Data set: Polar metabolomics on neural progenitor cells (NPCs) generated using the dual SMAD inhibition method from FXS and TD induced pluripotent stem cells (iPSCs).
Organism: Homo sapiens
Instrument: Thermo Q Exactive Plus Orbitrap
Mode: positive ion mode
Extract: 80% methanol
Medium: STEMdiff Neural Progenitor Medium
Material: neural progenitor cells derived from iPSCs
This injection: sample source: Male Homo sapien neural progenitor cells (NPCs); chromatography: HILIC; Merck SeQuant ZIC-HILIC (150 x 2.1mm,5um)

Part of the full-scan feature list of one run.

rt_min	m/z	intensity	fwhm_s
13.72	254.175	4.4e4	19
13.72	171.157	4.3e4	49
13.72	123.092	4.0e4	14
13.72	417.377	3.8e4	9
13.72	325.143	3.7e4	17
13.75	165.102	4.4e4	22
13.75	135.067	4.2e4	17
13.75	192.102	4.1e4	49
13.77	142.052	5.2e4	154
13.77	193.108	4.5e4	53
13.77	187.097	3.6e4	16
13.80	280.984	1.1e5	178
13.80	217.950	7.3e4	181
13.80	275.175	4.2e4	53
13.80	313.176	3.8e4	11
13.80	186.222	3.2e4	19
13.82	138.103	4.7e4	9
13.82	140.071	4.5e4	27
13.82	181.097	4.3e4	39
13.82	340.884	4.1e4	39
13.82	147.055	4.0e4	30
13.82	199.108	4.0e4	9
13.82	239.932	3.9e4	11
13.82	153.066	3.7e4	20
13.82	182.092	3.6e4	24
13.82	284.889	3.5e4	19
13.84	315.272	4.5e4	112
13.84	454.869	4.4e4	17
13.84	284.295	4.2e4	32
13.84	238.180	3.8e4	14
13.84	123.060	3.6e4	29
13.84	201.160	3.5e4	39
13.87	173.129	5.0e4	76
13.87	144.077	4.7e4	96
13.87	78.956	4.0e4	34
13.87	225.185	2.9e4	11
13.89	199.097	4.0e4	17
13.89	222.149	3.7e4	7
13.89	219.186	3.3e4	14
13.92	303.921	5.6e4	105
13.92	132.077	4.9e4	36
13.92	154.123	4.5e4	55
13.92	150.103	3.8e4	30
13.94	191.093	3.9e4	13
13.94	179.990	3.8e4	10
13.94	256.263	3.8e4	14
13.94	91.095	3.7e4	11
13.94	123.117	3.6e4	12
13.94	151.112	3.3e4	10
13.96	239.106	4.0e4	17
13.96	165.077	4.0e4	19
13.96	151.075	3.6e4	9
13.96	212.085	3.4e4	12
13.96	160.181	3.2e4	9
13.99	124.053	5.1e4	85
13.99	216.123	4.8e4	13
13.99	238.167	4.4e4	10
13.99	123.051	4.1e4	23
13.99	204.008	3.8e4	19
13.99	227.127	3.5e4	16
14.01	245.136	7.1e4	29
14.01	197.117	4.0e4	24
14.01	178.098	3.9e4	23
14.03	99.067	4.6e4	17
14.03	226.904	4.6e4	26
14.03	244.033	4.1e4	27
14.03	452.881	4.0e4	6
14.03	417.377	3.9e4	16
14.03	251.070	3.8e4	33
14.03	157.086	3.5e4	19
14.03	258.170	3.2e4	16
14.08	301.932	4.0e4	26
14.08	124.004	3.3e4	19
14.13	207.138	4.6e4	79
14.13	133.086	4.4e4	35
14.13	222.149	4.4e4	12
14.13	150.103	4.3e4	24
14.13	197.128	4.2e4	30
14.13	121.076	4.2e4	10
14.13	238.180	4.1e4	12
14.15	96.056	5.4e4	73
14.15	85.040	3.8e4	22
14.15	257.153	3.1e4	12
14.18	97.085	4.3e4	88
14.20	115.055	4.5e4	23
14.20	78.956	4.0e4	20
14.20	378.901	3.6e4	16
14.20	185.128	3.5e4	12
14.23	208.170	5.0e4	55
14.23	171.138	4.7e4	9
14.23	186.008	4.3e4	19
14.23	120.102	4.3e4	19
14.23	195.974	4.1e4	10
14.25	337.934	3.4e4	26
14.27	82.066	4.0e4	50
14.27	162.076	3.6e4	12
14.30	104.107	4.4e5	6
14.30	151.112	4.0e4	39
14.32	201.112	3.1e4	20
14.35	199.108	4.9e4	62
